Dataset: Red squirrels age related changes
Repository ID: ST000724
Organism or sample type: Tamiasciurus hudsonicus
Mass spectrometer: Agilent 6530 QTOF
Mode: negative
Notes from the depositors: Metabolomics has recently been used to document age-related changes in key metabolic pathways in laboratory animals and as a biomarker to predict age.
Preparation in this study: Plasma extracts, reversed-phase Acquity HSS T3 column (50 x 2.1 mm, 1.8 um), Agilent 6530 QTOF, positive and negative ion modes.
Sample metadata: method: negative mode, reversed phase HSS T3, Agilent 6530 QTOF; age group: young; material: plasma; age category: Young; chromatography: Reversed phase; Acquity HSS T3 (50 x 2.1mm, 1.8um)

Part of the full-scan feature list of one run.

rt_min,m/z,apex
0.50,162.839,9.8e3
0.50,160.842,9.0e3
0.51,158.978,1.7e4
0.53,226.966,8.3e3
0.53,362.941,1.0e4
0.55,316.948,2.1e5
0.55,248.961,2.0e5
0.55,452.924,1.6e5
0.55,384.936,1.6e5
0.55,520.912,1.5e5
0.55,588.900,1.5e5
0.55,656.888,9.9e4
0.55,724.875,8.9e4
0.55,792.863,7.4e4
0.55,860.850,5.5e4
0.55,928.838,3.9e4
0.55,996.826,2.8e4
0.55,758.868,2.5e4
0.55,826.856,2.4e4
0.55,604.873,2.2e4
0.55,894.844,2.2e4
0.55,672.861,1.8e4
0.55,962.833,1.8e4
0.55,536.886,1.8e4
0.55,740.849,1.7e4
0.55,468.898,1.6e4
0.55,808.837,1.4e4
0.55,690.881,1.2e4
0.55,876.829,1.1e4
0.55,766.857,1.1e4
0.55,868.836,1.1e4
0.55,970.820,1.0e4
0.55,861.352,8.2e3
0.55,793.364,8.1e3
0.56,112.986,3.3e5
0.56,180.973,7.5e4
0.56,400.909,1.0e4
0.57,306.919,5.4e4
0.57,374.907,4.0e4
0.57,442.895,3.9e4
